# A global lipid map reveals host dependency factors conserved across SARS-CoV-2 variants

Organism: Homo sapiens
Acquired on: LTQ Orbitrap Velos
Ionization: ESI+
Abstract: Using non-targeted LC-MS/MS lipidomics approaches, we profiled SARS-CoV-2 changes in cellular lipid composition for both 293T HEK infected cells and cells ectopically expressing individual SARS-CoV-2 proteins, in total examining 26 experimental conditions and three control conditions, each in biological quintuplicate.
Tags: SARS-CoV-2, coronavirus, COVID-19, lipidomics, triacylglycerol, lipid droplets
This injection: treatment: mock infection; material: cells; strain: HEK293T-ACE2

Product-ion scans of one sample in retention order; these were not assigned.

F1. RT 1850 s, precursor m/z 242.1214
strong (>30%): 182.0265 224.1244 225.1272
medium (5-30%): 100.1376 106.0554 136.9549 140.1461 144.1236 164.0673 207.2108 214.1771
weak (<5%): 87.1102

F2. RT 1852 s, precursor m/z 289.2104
strong (>30%): 88.1104 135.1584 156.0733 175.0011 185.0710 203.1519 227.2090 229.0533 232.1702 271.1939
medium (5-30%): 97.0850 159.1760 163.1049 165.1085 181.0786 231.1537 243.2146 261.2189
weak (<5%): 109.0787

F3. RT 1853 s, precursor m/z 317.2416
strong (>30%): 299.3643
medium (5-30%): 93.0735 102.0512 108.0048 137.0216 159.1941 173.1374 174.1909 227.1575 241.0361 247.2318 257.7179 261.2158 281.2917 300.3268 309.1441
weak (<5%): 139.1277 189.1941

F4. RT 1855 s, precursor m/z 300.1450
strong (>30%): 225.2093 240.0031 282.1830
medium (5-30%): 71.0317 101.9134 103.0877 127.1679 159.9813 172.0887 176.1512 185.8684 187.1602 200.0906 212.1444 226.1601 231.9582 233.2106 241.0843 243.1660 244.1857 255.1054 272.3077 281.3501
weak (<5%): 96.0437 228.1846

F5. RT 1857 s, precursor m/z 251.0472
strong (>30%): 119.1244 132.1484 134.1589 233.2614
medium (5-30%): 117.1092 120.1398 151.1705 159.1511 175.1385 179.1959 191.1916 206.2116 215.1562 234.1582
weak (<5%): 163.0853 173.1339 209.1444

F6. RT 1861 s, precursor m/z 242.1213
strong (>30%): 153.9770 182.1691 183.0433 206.1956 224.2243 225.2273
medium (5-30%): 126.0866 128.1118 144.1623 184.0592 197.1527 214.0548
weak (<5%): 163.1738

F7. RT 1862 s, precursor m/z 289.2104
strong (>30%): 231.0893 247.1237 254.2899 271.2106 272.1613
medium (5-30%): 94.9872 103.0913 156.1465 175.0431 189.1769 199.1365 211.9651 215.2203 219.1974 229.0924 232.0726 244.1806 261.2793 278.9655
weak (<5%): 107.1470 157.0857 167.1198 173.1026

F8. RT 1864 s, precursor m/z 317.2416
strong (>30%): 215.1538 259.2650 260.2480 271.2206 276.2428 299.1967 300.0545
medium (5-30%): 105.0070 141.0227 169.0116 179.1804 185.1064 191.1339 199.1327 221.0903 225.2627 230.1750 255.2227 258.1371 281.1469 285.2246 298.2691 302.2599

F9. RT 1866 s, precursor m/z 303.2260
strong (>30%): 233.2635 285.2573
medium (5-30%): 105.0068 107.0692 132.9651 141.1501 159.0068 209.1916 216.1141 225.1633 250.2523 257.0760 260.2621 267.2002 268.1964 286.2150
weak (<5%): 165.0902 181.1248 187.0821 213.0510 231.1963

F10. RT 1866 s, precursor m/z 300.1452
strong (>30%): 240.1891 258.2265 282.2776 283.1441
medium (5-30%): 128.0947 150.8269 167.9229 187.0159 226.2062 238.9131 243.1782 281.3379
weak (<5%): 156.1619 169.9679 173.1850 203.0957 205.0748 223.1157 230.1016 250.1849 253.2929 265.0355

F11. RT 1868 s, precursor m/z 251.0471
strong (>30%): 132.1394 175.1646 233.2114
medium (5-30%): 95.1066 109.0221 114.8771 117.0764 119.0288 123.1484 134.1436 148.9891 157.1677 161.2026 191.1543 192.8974 208.0891 209.2092 215.1811 234.2329
weak (<5%): 121.1012 147.1461 177.0815 178.2015 187.2410

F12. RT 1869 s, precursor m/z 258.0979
strong (>30%): 258.0982
weak (<5%): 91.1261 108.0618 154.8020 168.9414

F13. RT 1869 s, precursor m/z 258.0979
strong (>30%): 197.9986 216.1437 226.2506 240.2040 241.2234
medium (5-30%): 142.1306 185.0791 200.0498 215.2724 217.1046 230.1302
weak (<5%): 156.1107 196.2287

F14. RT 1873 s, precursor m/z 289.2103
strong (>30%): 101.0584 229.1183 230.1989 230.9205 246.9218 254.2131 271.2391
medium (5-30%): 98.1226 135.1699 140.0133 144.9935 174.9975 177.1659 188.1621 214.8625 219.2064 233.1536 243.1462 253.2130 261.3146 272.1823
weak (<5%): 247.9655 259.1927

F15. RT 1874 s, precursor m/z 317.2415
strong (>30%): 193.2136 225.2501 257.0862 261.1256 271.3165 281.2402 299.2735
medium (5-30%): 102.1102 105.0148 119.1518 126.1495 138.9321 144.9856 159.0221 177.0963 186.2058 199.0708 222.8845 227.0892 228.1829 239.1002 240.0635 255.1260 262.1776 264.1494 289.0728 300.0887
weak (<5%): 188.1715

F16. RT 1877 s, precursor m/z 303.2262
strong (>30%): 285.1531
medium (5-30%): 109.0737 119.0486 125.0897 193.1708 201.0040 207.1652 211.1495 213.1548 226.1064 233.1793 244.0624 261.2274 261.9850 286.3134
weak (<5%): 187.1046 242.2662

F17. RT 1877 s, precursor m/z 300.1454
strong (>30%): 240.2611 265.3092 282.2824 283.2432
medium (5-30%): 113.1205 115.0776 123.0654 150.1702 156.1127 168.0764 200.1351 204.0876 225.2813 243.2573 254.2685 258.2303 264.2946 268.1343 271.3300 272.3383
weak (<5%): 96.0845 171.1786 241.1398 256.1975 258.9342

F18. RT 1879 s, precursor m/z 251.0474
strong (>30%): 132.1109 133.0515 134.0884 215.0179 233.2161
medium (5-30%): 59.0824 116.9997 119.1479 120.0458 123.0312 125.0448 136.9945 139.1052 141.1595 159.0682 177.0882 181.1699 191.1663 195.1371 209.1496 223.1333
weak (<5%): 89.1181 112.0886 118.1453 165.0952

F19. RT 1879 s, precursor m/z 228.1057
strong (>30%): 186.9513
medium (5-30%): 103.0972 182.1172 192.2153 193.2126 210.2449 211.1474
weak (<5%): 99.0812 102.0730 116.0867 167.0868 169.1945 172.0036

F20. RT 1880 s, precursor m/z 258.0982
strong (>30%): 258.0983
weak (<5%): 93.8707 120.9485 122.0582 159.9487 198.9965 226.2185

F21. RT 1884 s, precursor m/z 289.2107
strong (>30%): 271.1504
medium (5-30%): 84.9927 117.1381 121.1578 143.1528 154.9778 161.1544 191.1678 204.0890 207.2499 228.1843 230.0240 231.1316 235.2719 245.2012 246.9192 253.2516 257.2183 261.1645
weak (<5%): 115.1224 197.0080

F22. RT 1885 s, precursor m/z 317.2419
strong (>30%): 109.1343 247.2493 255.1734 271.1724 299.1595
medium (5-30%): 106.0226 136.9816 170.1713 185.1021 189.1221 192.1035 204.9797 216.1281 239.0654 253.1229 256.1865 261.3271 264.2500 270.0753 271.9934 281.2477 282.0292 283.1631 289.3157 299.8823
weak (<5%): 89.1161 183.0475

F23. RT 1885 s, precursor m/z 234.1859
strong (>30%): 133.0604 141.0824 154.1353 173.1746 176.0947 206.1844
medium (5-30%): 116.1210 122.0252 160.1062 171.0148 174.0587 216.2490 217.2158 219.2223
weak (<5%): 128.9696

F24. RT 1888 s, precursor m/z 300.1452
strong (>30%): 240.1042 282.3012 283.2725
medium (5-30%): 80.9723 123.1125 133.1528 138.1104 140.0514 168.2001 170.1235 208.0347 220.1479 226.0952 237.2474 242.1413 243.2296 244.2534 255.2433 258.2253 264.1277 265.7206 272.2046 281.1705
weak (<5%): 72.0954 127.0599 241.0265 247.2827

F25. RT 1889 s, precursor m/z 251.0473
strong (>30%): 132.0788 133.1166 134.1176 233.1776
medium (5-30%): 99.0579 119.1277 120.0795 137.0725 138.0577 145.1094 151.1049 173.1125 175.0818 177.9840 180.1343 195.1836 207.1012 209.1042 215.2531 223.1053 234.0414
weak (<5%): 109.0672 123.0330 135.0970 141.1479 169.0141 176.1705 191.2292

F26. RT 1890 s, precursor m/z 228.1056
strong (>30%): 186.9934 210.1912 211.0577
medium (5-30%): 144.1814 153.0166 168.0547 170.0966 175.1581 182.0208 193.0755
weak (<5%): 93.1199 110.0692 184.0334

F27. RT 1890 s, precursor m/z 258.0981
strong (>30%): 258.0980
weak (<5%): 99.9555 120.8450 123.9406 141.9570 154.1283 197.1453 225.1287

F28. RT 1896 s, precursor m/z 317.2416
strong (>30%): 239.1206 239.8812 299.2768
medium (5-30%): 107.1048 113.1144 116.0120 117.0802 137.1599 139.0917 140.9682 209.2358 223.0783 233.1989 235.1386 247.3028 255.3125 257.1902 257.7934 259.0988 261.2605 271.2496 275.3128 279.2342 281.2663 289.2063 290.2546 302.3513
weak (<5%): 81.0969 189.1351

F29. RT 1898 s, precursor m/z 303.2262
strong (>30%): 102.1248 197.1183 201.1575 246.1257 285.2018 286.1511
medium (5-30%): 95.1113 123.1427 133.1553 135.1764 137.0985 143.0334 148.9100 156.1538 161.0343 175.1342 179.1738 185.8860 189.1894 191.1653 219.1261 242.2192 245.1472 247.1162 257.2856 260.3217 261.9953 267.2254 271.1742 275.1686 276.0997 286.8035

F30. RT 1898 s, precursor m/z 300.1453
strong (>30%): 282.2690 283.2110
medium (5-30%): 123.0838 128.1622 135.0728 168.2191 207.2624 212.2581 213.0290 225.1934 239.9384 254.3076 255.1484 265.1843
weak (<5%): 92.9482 143.1608 198.9991 241.9754 247.1481
